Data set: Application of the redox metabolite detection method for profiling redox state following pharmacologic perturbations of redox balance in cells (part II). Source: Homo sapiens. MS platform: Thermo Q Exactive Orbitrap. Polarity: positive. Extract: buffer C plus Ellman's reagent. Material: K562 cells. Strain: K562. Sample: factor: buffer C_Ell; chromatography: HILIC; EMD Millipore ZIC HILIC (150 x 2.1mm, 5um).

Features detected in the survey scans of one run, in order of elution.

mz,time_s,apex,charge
399.250,325,1.2e5,-
203.183,325,1.2e5,-
252.101,325,1.1e5,-
820.915,325,1.1e5,-
159.117,325,1.1e5,-
620.436,325,1.0e5,-
342.169,325,1.0e5,-
922.622,325,9.3e4,-
514.312,325,8.9e4,-
116.107,325,8.7e4,-
219.079,325,5.8e4,-
804.942,327,5.6e5,1
186.076,327,3.9e5,-
332.330,327,3.1e5,-
239.148,327,2.7e5,-
134.109,327,2.5e5,-
187.108,327,1.6e5,-
151.096,327,1.6e5,-
136.021,327,1.4e5,-
229.101,327,1.2e5,-
477.152,327,1.1e5,-
142.086,327,1.0e5,-
222.095,327,9.8e4,-
198.128,327,9.5e4,-
209.153,327,8.8e4,-
300.201,327,7.9e4,-
145.170,327,7.1e4,-
126.055,327,7.0e4,-
357.282,327,5.8e4,-
259.103,329,9.6e5,1
121.072,329,2.1e5,-
269.124,329,1.8e5,-
100.112,329,1.3e5,-
320.133,329,1.2e5,-
204.087,329,1.1e5,-
664.460,329,1.0e5,-
330.008,329,9.3e4,-
205.104,329,9.2e4,-
460.269,329,7.7e4,-
144.138,329,6.2e4,-
205.119,332,2.2e5,-
204.106,332,1.6e5,-
332.145,332,9.3e4,-
201.087,332,7.0e4,-
261.242,332,6.0e4,-
204.132,334,7.1e5,-
204.112,334,7.0e5,-
216.098,334,6.3e5,-
76.076,334,3.3e5,-
204.109,334,2.7e5,-
428.275,334,2.0e5,-
560.470,334,1.5e5,-
836.585,334,1.4e5,1
442.037,334,1.4e5,-
227.086,334,1.3e5,-
372.065,334,1.1e5,-
383.399,334,1.0e5,-
464.373,334,9.9e4,-
415.211,334,9.7e4,-
374.062,334,9.3e4,-
850.564,334,8.6e4,-
610.182,334,7.9e4,-
121.039,334,6.7e4,-
434.334,334,5.9e4,-
284.196,336,8.6e5,1
339.263,336,6.5e5,1
202.119,336,4.7e5,-
266.088,336,4.1e5,-
205.120,336,3.7e5,-
431.384,336,2.3e5,-
358.233,336,1.5e5,-
227.175,336,1.2e5,-
328.011,336,1.0e5,-
772.968,336,9.1e4,-
474.378,336,9.0e4,-
532.439,336,8.2e4,-
174.128,336,6.2e4,-
163.076,336,5.6e4,-
204.114,338,9.0e5,-
130.086,338,5.8e5,-
330.008,338,9.8e4,-
74.060,338,9.4e4,-
145.049,340,6.3e5,-
116.070,340,5.4e5,-
284.098,340,3.5e5,-
300.120,340,3.3e5,-
204.136,340,2.4e5,-
84.044,340,2.1e5,-
204.199,340,1.0e5,-
207.130,340,1.0e5,-
185.165,340,1.0e5,-
168.090,340,9.7e4,-
139.050,340,9.2e4,-
214.126,340,5.8e4,-
126.091,340,4.6e4,-
228.097,342,9.7e5,-
132.095,342,7.2e5,-
160.097,342,3.3e5,-
177.058,342,2.3e5,-
420.318,342,1.9e5,-
809.557,342,1.5e5,-
337.111,342,1.3e5,-
350.182,342,1.2e5,-
400.243,342,1.1e5,-
813.681,342,1.0e5,-
195.088,342,9.4e4,-
141.139,342,8.6e4,-
152.057,342,8.1e4,-
123.040,342,7.8e4,-
358.198,342,6.9e4,-
188.176,342,5.2e4,-
112.050,344,9.1e5,-
408.971,344,4.1e5,-
226.180,344,3.1e5,-
421.335,344,1.8e5,-
391.283,344,1.8e5,-
652.030,344,1.7e5,-
177.113,344,1.5e5,-
252.101,344,1.4e5,-
184.058,344,1.4e5,-
208.169,344,1.3e5,-
735.570,344,1.3e5,-
236.124,344,1.3e5,-
106.086,344,1.1e5,-
84.081,344,1.1e5,-
203.081,344,1.0e5,-
447.347,344,7.4e4,-
194.084,347,7.7e5,-
425.300,347,3.6e5,1
356.279,347,2.6e5,-
87.093,347,2.2e5,-
416.260,347,2.2e5,-
342.169,347,1.8e5,-
710.198,347,1.6e5,-
532.384,347,1.6e5,-
488.358,347,1.5e5,-
826.922,347,1.5e5,-
138.116,347,1.4e5,-
158.096,347,1.1e5,-
203.183,347,7.2e4,-
92.110,349,7.6e5,-
137.046,349,5.5e5,-
86.099,349,5.2e5,-
176.066,349,4.6e5,-
432.237,349,2.6e5,-
118.119,349,2.2e5,-
228.232,349,2.1e5,-
189.087,349,2.0e5,-
298.096,349,1.8e5,-
594.019,349,1.7e5,-
444.269,349,1.6e5,-
86.075,349,1.6e5,-
630.953,349,1.4e5,-
325.143,349,1.3e5,-
86.117,349,1.3e5,-
517.420,349,1.1e5,-
84.509,349,9.1e4,-
514.312,349,8.1e4,-
440.943,351,1.0e6,1
86.098,351,5.0e5,-
858.895,351,2.8e5,1
321.201,351,2.6e5,-
115.075,351,2.0e5,-
554.335,351,1.9e5,-
146.980,351,1.8e5,-
140.068,351,1.8e5,-
366.186,351,1.4e5,-
257.074,351,1.3e5,-
269.087,351,1.3e5,-
86.100,351,1.2e5,-
312.110,351,1.2e5,-
83.060,351,9.0e4,-
174.998,351,8.5e4,-
212.164,351,7.8e4,-
132.108,353,7.7e5,-
118.121,353,4.0e5,-
257.147,353,3.4e5,-
118.093,353,3.3e5,-
118.072,353,3.1e5,-
118.078,353,3.0e5,-
288.191,353,3.0e5,-
176.139,353,2.9e5,-
132.086,353,1.6e5,-
469.436,353,1.4e5,-
251.000,353,1.3e5,-
211.069,353,8.4e4,-
118.092,355,5.8e5,-
118.079,355,3.3e5,-
126.066,355,2.2e5,-
433.331,355,2.1e5,-
263.075,355,1.6e5,-
291.069,355,1.2e5,-
438.378,355,1.0e5,-
791.528,355,6.3e4,-
74.060,355,5.8e4,-
104.053,357,9.9e5,-
191.164,357,1.3e5,-
122.096,357,9.2e4,-
610.182,357,8.9e4,-
576.409,357,8.7e4,-
